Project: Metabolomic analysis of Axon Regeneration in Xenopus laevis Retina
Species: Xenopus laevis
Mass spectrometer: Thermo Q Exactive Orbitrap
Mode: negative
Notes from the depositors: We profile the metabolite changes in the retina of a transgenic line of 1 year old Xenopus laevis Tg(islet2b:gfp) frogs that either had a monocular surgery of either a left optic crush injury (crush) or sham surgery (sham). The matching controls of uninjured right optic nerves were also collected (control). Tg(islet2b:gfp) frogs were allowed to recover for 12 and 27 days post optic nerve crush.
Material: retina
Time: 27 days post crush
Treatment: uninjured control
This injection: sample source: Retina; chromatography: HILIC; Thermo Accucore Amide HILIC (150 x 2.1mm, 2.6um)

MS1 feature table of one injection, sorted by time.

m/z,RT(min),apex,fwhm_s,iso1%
228.9738,2.72,2.8e3,7,-
195.8029,2.72,2.4e3,9,-
160.8418,2.73,5.6e4,3,-
178.8796,2.75,4.6e4,4,-
158.8458,2.75,4.5e4,5,-
135.9699,2.75,3.6e4,4,-
255.8220,2.75,3.6e4,5,-
257.8192,2.75,3.4e4,8,-
186.0013,2.75,3.1e4,7,-
176.8166,2.75,2.8e4,9,-
209.8333,2.75,2.6e4,8,-
144.8939,2.75,2.0e4,22,-
236.0957,2.75,1.8e4,10,-
441.6813,2.75,1.6e4,5,-
182.8960,2.75,1.4e4,9,-
270.0653,2.75,1.4e4,9,-
594.3223,2.75,1.4e4,61,-
121.0032,2.75,1.2e4,12,-
258.9159,2.75,1.2e4,6,-
443.6783,2.75,1.1e4,7,-
192.9283,2.75,1.1e4,17,-
263.1150,2.75,1.0e4,5,-
243.7551,2.75,8.2e3,10,-
173.0936,2.75,7.9e3,12,-
131.9892,2.75,6.6e3,6,-
408.1793,2.75,6.3e3,20,-
264.1355,2.75,6.0e3,22,-
245.9473,2.75,5.9e3,6,-
272.0623,2.75,5.7e3,19,-
228.7984,2.75,5.3e3,7,-
484.2642,2.75,4.7e3,12,-
179.8410,2.75,4.6e3,6,-
163.9073,2.75,4.6e3,6,-
445.6754,2.75,4.5e3,17,-
467.7159,2.75,4.4e3,7,-
311.9556,2.75,4.1e3,8,-
131.0351,2.75,4.1e3,5,-
156.8726,2.75,3.9e3,15,-
486.0684,2.75,3.8e3,10,-
468.0776,2.75,3.4e3,12,-
512.2952,2.75,3.0e3,22,-
409.1916,2.75,2.6e3,8,-
180.9723,2.77,5.4e4,4,-
125.8992,2.77,5.4e4,22,10
148.0064,2.77,4.7e4,9,-
142.8957,2.77,4.4e4,28,-
125.8980,2.77,4.1e4,23,13
170.8701,2.77,4.0e4,7,-
345.1835,2.77,3.4e4,12,29
178.8148,2.77,3.1e4,10,-
248.9604,2.77,3.0e4,4,-
336.0780,2.77,2.9e4,19,-
224.8033,2.77,2.9e4,10,-
172.8671,2.77,2.7e4,8,-
107.9926,2.77,2.5e4,8,-
328.1280,2.77,2.5e4,19,18
129.9747,2.77,2.5e4,4,-
206.0124,2.77,2.3e4,18,-
146.9377,2.77,2.2e4,8,-
191.8544,2.77,2.1e4,4,-
260.1405,2.77,2.0e4,12,-
250.1116,2.77,1.9e4,12,15
232.1089,2.77,1.9e4,9,21
298.0964,2.77,1.8e4,6,24
246.1247,2.77,1.8e4,10,-
222.0800,2.77,1.8e4,8,20
316.9479,2.77,1.6e4,4,-
439.6843,2.77,1.5e4,4,-
422.2303,2.77,1.4e4,8,-
214.8795,2.77,1.4e4,7,-
314.1124,2.77,1.3e4,10,-
162.9020,2.77,1.2e4,22,-
259.8163,2.77,1.1e4,5,-
226.8016,2.77,1.1e4,9,-
284.0810,2.77,1.1e4,10,-
352.0729,2.77,8.8e3,12,-
287.0782,2.77,8.7e3,10,-
249.0993,2.77,8.6e3,9,-
332.9222,2.77,8.4e3,26,-
241.7577,2.77,8.3e3,19,-
318.0873,2.77,8.0e3,19,-
339.1999,2.77,7.6e3,8,-
146.8909,2.77,7.4e3,8,-
141.8671,2.77,7.3e3,7,-
222.8296,2.77,7.2e3,7,-
219.0904,2.77,7.1e3,6,-
437.6873,2.77,7.1e3,8,-
238.9316,2.77,6.6e3,26,-
436.0716,2.77,6.2e3,15,-
210.8836,2.77,6.2e3,10,-
105.0181,2.77,6.1e3,9,-
171.8309,2.77,5.9e3,10,-
87.7139,2.77,5.9e3,7,-
108.9344,2.77,5.9e3,23,-
139.8960,2.77,5.8e3,31,-
154.9227,2.77,5.1e3,8,-
423.2073,2.77,4.9e3,20,-
419.2205,2.77,4.7e3,21,-
88.0027,2.77,3.6e3,8,-
145.9488,2.77,3.5e3,14,-
181.8368,2.77,3.2e3,17,-
223.0021,2.77,3.1e3,8,-
98.9478,2.77,3.1e3,7,-
237.7952,2.77,3.0e3,20,-
245.7926,2.77,2.8e3,10,-
350.0079,2.77,2.8e3,8,-
194.9880,2.79,3.3e4,40,-
418.0810,2.79,1.7e4,12,-
105.9592,2.79,1.6e4,9,-
498.2799,2.79,6.8e3,19,-
432.0965,2.79,5.3e3,7,-
200.8713,2.79,4.6e3,7,-
130.9914,2.79,4.0e3,22,-
239.7932,2.79,3.3e3,7,-
189.8918,2.79,3.1e3,8,-
211.8304,2.79,2.8e3,14,-
472.0384,2.79,2.2e3,5,-
144.9908,2.80,4.6e4,8,-
178.9766,2.80,3.5e4,24,-
187.8936,2.80,1.2e4,49,-
158.8700,2.80,1.2e4,5,-
160.8684,2.80,7.6e3,13,-
308.9980,2.80,3.7e3,22,-
144.0557,2.80,3.2e3,13,-
141.8942,2.80,2.7e3,31,-
187.8388,2.80,2.4e3,31,-
235.9259,2.82,1.6e4,12,-
139.0010,2.84,3.5e4,3,-
156.0558,2.84,1.9e4,6,-
132.8692,2.84,1.7e4,14,-
348.0103,2.84,3.7e3,22,-
93.0067,2.86,2.8e4,13,-
269.7461,2.86,4.4e3,40,-
68.9944,2.87,3.3e4,4,-
137.0082,2.91,4.8e4,4,-
172.8672,2.91,3.7e4,5,-
186.0014,2.91,3.6e4,12,-
189.9311,2.91,3.6e4,5,-
129.9748,2.91,2.6e4,4,-
155.9697,2.91,2.0e4,21,-
136.9089,2.91,1.9e4,12,-
118.0135,2.91,1.8e4,12,-
182.8960,2.91,1.8e4,4,-
135.0038,2.91,1.6e4,9,-
196.9466,2.91,1.4e4,9,-
107.9847,2.91,8.9e3,13,-
157.9668,2.91,7.8e3,21,-
248.8871,2.91,7.6e3,14,-
197.8893,2.91,7.5e3,9,-
232.7640,2.91,7.4e3,14,-
128.8771,2.91,7.3e3,9,-
146.9651,2.91,7.0e3,14,-
267.9531,2.91,3.6e3,13,-
250.8843,2.91,3.2e3,10,-
312.1723,2.91,2.3e3,8,-
326.1879,2.93,2.8e3,35,-
146.9378,2.94,3.9e4,8,-
126.8800,2.94,1.5e4,9,-
188.9326,2.94,1.3e4,10,-
336.8593,2.94,1.0e4,8,-
159.8780,2.94,1.0e4,9,-
204.9437,2.94,9.0e3,13,-
169.8733,2.94,7.6e3,7,-
145.9409,2.94,7.5e3,6,-
174.8643,2.94,6.5e3,12,-
216.8768,2.94,6.0e3,10,-
159.8592,2.94,5.9e3,20,-
161.8750,2.94,5.6e3,10,-
197.9628,2.94,5.4e3,18,-
400.9100,2.94,4.4e3,8,-
335.8624,2.94,4.2e3,10,-
306.9196,2.94,3.7e3,10,-
159.8686,3.00,4.6e4,6,-
142.8957,3.00,4.6e4,7,-
139.0010,3.00,4.5e4,6,-
125.8981,3.00,4.3e4,5,-
68.9944,3.00,3.2e4,6,-
194.9880,3.00,3.1e4,9,-
132.8643,3.00,2.3e4,7,-
214.8797,3.00,1.9e4,10,-
300.0969,3.00,1.3e4,4,-
146.9074,3.00,1.3e4,7,-
212.8344,3.00,1.2e4,4,-
258.9162,3.00,1.2e4,7,-
267.7483,3.00,9.7e3,5,-
238.8583,3.00,7.1e3,10,-
265.7502,3.00,6.0e3,9,-
484.2644,3.00,6.0e3,14,-
174.0875,3.00,4.8e3,6,-
143.8642,3.00,4.5e3,14,-
311.9559,3.00,3.8e3,8,-
160.9944,3.00,2.5e3,17,-
162.8653,3.00,2.5e3,5,-
112.9778,3.00,2.3e3,3,-
244.8068,3.01,3.1e4,6,-
200.8712,3.03,4.1e3,9,-
172.0911,3.05,5.4e4,14,16
196.8109,3.05,5.3e4,4,-
178.8797,3.05,4.0e4,19,-
174.0940,3.05,3.6e4,20,-
248.9605,3.05,3.5e4,4,-
344.9792,3.05,3.5e4,55,-
142.8957,3.05,3.2e4,12,-
224.8033,3.05,2.9e4,9,-
260.1407,3.05,2.8e4,20,-
164.0040,3.05,2.4e4,19,-
228.9939,3.05,2.2e4,14,-
298.9431,3.05,1.8e4,28,-
180.8780,3.05,1.8e4,20,-
316.9481,3.05,1.6e4,6,-
467.7159,3.05,1.5e4,3,-
102.9557,3.05,1.5e4,5,-
219.0903,3.05,1.1e4,4,-
213.9822,3.05,1.1e4,34,-
287.0781,3.05,1.1e4,31,-
117.0182,3.05,9.0e3,7,-
433.2361,3.05,8.6e3,4,-
429.1450,3.05,7.9e3,18,-
126.9039,3.05,7.4e3,21,-
87.7125,3.05,7.0e3,14,-
172.1109,3.05,6.9e3,6,-
432.0967,3.05,6.3e3,9,-
498.2801,3.05,6.2e3,18,-
131.0352,3.05,5.6e3,7,-
468.0775,3.05,5.5e3,12,-
419.2205,3.05,5.3e3,28,-
121.9120,3.05,5.1e3,22,-
224.9826,3.05,4.3e3,27,-
118.9913,3.05,3.9e3,4,-
191.9966,3.05,3.7e3,7,-
110.9327,3.05,3.0e3,12,-
145.9942,3.05,2.4e3,20,-
358.9786,3.05,2.4e3,7,-
126.9793,3.05,2.4e3,6,-
160.0066,3.05,2.3e3,7,-
68.9944,3.07,4.8e4,6,-
312.9730,3.07,1.7e4,29,-
160.8383,3.07,8.3e3,8,-
87.7131,3.07,7.7e3,16,-
789.4211,3.07,6.8e3,6,-
87.7104,3.07,6.0e3,13,-
265.8512,3.07,4.4e3,27,-
223.0023,3.07,4.4e3,5,-
112.9964,3.07,3.6e3,14,-
308.9816,3.07,3.5e3,7,-
345.1836,3.12,5.7e4,7,26
158.8459,3.12,5.5e4,6,-
259.8165,3.12,5.4e4,4,-
194.9881,3.12,4.9e4,18,8
107.9927,3.12,4.4e4,10,-
139.0010,3.12,4.4e4,5,-
336.0781,3.12,4.4e4,12,15
437.6877,3.12,4.3e4,6,-
209.8334,3.12,4.2e4,6,-
328.1282,3.12,4.1e4,6,17
153.9913,3.12,3.7e4,12,-
298.0966,3.12,3.7e4,7,-
206.0124,3.12,3.3e4,13,-
250.1117,3.12,3.2e4,12,-
156.0558,3.12,3.2e4,7,-
220.8140,3.12,3.2e4,6,-
118.0036,3.12,3.1e4,13,-
236.0959,3.12,3.0e4,6,-
418.0812,3.12,3.0e4,14,-
166.8324,3.12,2.8e4,7,-
222.0801,3.12,2.8e4,18,-
161.8416,3.12,2.8e4,6,-
300.0972,3.12,2.8e4,6,-
232.1090,3.12,2.7e4,7,-
445.6756,3.12,2.7e4,4,-
469.7130,3.12,2.7e4,7,-
270.0654,3.12,2.6e4,7,-
126.9348,3.12,2.5e4,10,-
110.9989,3.12,2.5e4,9,-
392.1927,3.12,2.5e4,7,-
246.1248,3.12,2.3e4,7,-
172.8671,3.12,2.3e4,3,-
129.9748,3.12,2.2e4,5,-
284.0810,3.12,2.2e4,7,-
221.8522,3.12,2.2e4,6,-
314.1125,3.12,2.1e4,7,-
231.0709,3.12,2.1e4,6,-
185.8651,3.12,2.0e4,7,-
300.0314,3.12,1.9e4,4,-
140.9118,3.12,1.9e4,6,-
321.1031,3.12,1.8e4,4,-
352.0729,3.12,1.8e4,7,-
467.7160,3.12,1.8e4,5,-
231.9316,3.12,1.7e4,7,-
249.0994,3.12,1.7e4,4,-
594.3224,3.12,1.7e4,19,-
325.1845,3.12,1.6e4,7,-
277.1308,3.12,1.6e4,7,-
209.0613,3.12,1.5e4,3,-
293.0895,3.12,1.5e4,10,-
219.8551,3.12,1.5e4,6,-
239.7603,3.12,1.5e4,12,-
318.0874,3.12,1.4e4,4,-
121.0033,3.12,1.4e4,14,-
257.0467,3.12,1.4e4,4,-
190.9999,3.12,1.4e4,26,-
182.9880,3.12,1.3e4,14,-
471.7099,3.12,1.3e4,15,-
219.0904,3.12,1.3e4,5,-
131.0354,3.12,1.3e4,3,-
311.1688,3.12,1.2e4,13,-
177.8442,3.12,1.2e4,4,-
263.1152,3.12,1.2e4,12,-
368.0842,3.12,1.2e4,14,-
159.8444,3.12,1.2e4,15,-
128.9319,3.12,1.2e4,12,-
163.8462,3.12,1.2e4,16,-
226.8010,3.12,1.1e4,14,-
408.1796,3.12,1.1e4,5,-
236.0807,3.12,1.1e4,7,-
265.1481,3.12,1.1e4,14,-
179.8411,3.12,1.1e4,6,-
252.1087,3.12,1.0e4,12,-
302.0286,3.12,1.0e4,12,-
88.0028,3.12,1.0e4,4,-
188.8970,3.12,1.0e4,3,-
152.9246,3.12,1.0e4,15,-
150.9407,3.12,9.9e3,8,-
224.8267,3.12,9.7e3,6,-
518.0748,3.12,9.5e3,19,-
222.8111,3.12,9.3e3,13,-
413.6502,3.12,9.2e3,6,-
436.0717,3.12,8.7e3,15,-
115.0026,3.12,8.4e3,8,-
272.0624,3.12,8.3e3,10,-
156.8766,3.12,8.2e3,7,-
167.9311,3.12,8.1e3,15,-
238.0930,3.12,8.0e3,10,-
423.2074,3.12,7.9e3,13,-
182.0219,3.12,7.5e3,5,-
452.6799,3.12,7.1e3,5,-
411.6532,3.12,7.0e3,8,-
486.0686,3.12,6.8e3,6,-
409.1919,3.12,6.6e3,6,-
135.0749,3.12,6.2e3,10,-
287.1515,3.12,6.1e3,15,-
130.9915,3.12,5.6e3,29,-
252.0143,3.12,5.5e3,8,-
87.7116,3.12,5.3e3,10,-
148.9056,3.12,5.0e3,12,-
165.9022,3.12,4.9e3,36,-
156.8726,3.12,4.2e3,10,-
279.0560,3.12,4.0e3,9,-
248.9606,3.14,4.2e4,5,-
105.0182,3.14,2.9e4,3,-
89.0232,3.14,1.1e4,18,-
384.9358,3.14,8.7e3,14,-
131.9892,3.14,7.9e3,17,-
146.9651,3.14,7.9e3,7,-
104.9527,3.14,7.9e3,5,-
90.0085,3.14,4.3e3,8,-
172.0841,3.17,2.6e4,10,-
135.0190,3.17,1.3e4,19,-
195.8151,3.17,1.1e4,9,-
171.8703,3.17,7.4e3,12,-
179.8632,3.17,5.8e3,18,-
297.1532,3.17,4.9e3,12,-
230.9859,3.17,3.6e3,15,-
134.8627,3.20,2.1e4,4,-
155.8717,3.20,2.4e3,8,-
158.8459,3.24,5.6e4,6,-
209.8334,3.24,5.2e4,6,-
107.9927,3.24,5.2e4,9,-
189.9310,3.24,4.5e4,4,-
137.0082,3.24,4.3e4,5,-
186.0014,3.24,4.1e4,6,-
172.8672,3.24,4.1e4,4,-
105.0182,3.24,4.1e4,4,-
155.9697,3.24,4.1e4,5,-
139.0010,3.24,4.0e4,7,-
248.9606,3.24,3.4e4,4,-
161.8416,3.24,3.2e4,6,-
235.9259,3.24,3.2e4,6,-
191.8546,3.24,3.2e4,4,-
182.8961,3.24,3.1e4,5,-
219.8551,3.24,3.0e4,4,-
214.8797,3.24,3.0e4,5,-
102.9557,3.24,3.0e4,4,-
309.9585,3.24,2.9e4,6,-
220.8140,3.24,2.9e4,6,-
218.8169,3.24,2.8e4,6,-
221.8522,3.24,2.8e4,4,-
146.9377,3.24,2.8e4,5,-
105.9593,3.24,2.6e4,16,-
129.9748,3.24,2.4e4,4,-
244.8067,3.24,2.3e4,10,-
118.0135,3.24,2.3e4,7,-
179.9021,3.24,2.3e4,4,-
107.9846,3.24,2.1e4,4,-
249.9419,3.24,1.7e4,4,-
156.0558,3.24,1.7e4,7,-
128.9319,3.24,1.6e4,6,-
192.9284,3.24,1.6e4,5,-
130.9556,3.24,1.6e4,5,-
180.8115,3.24,1.5e4,8,-
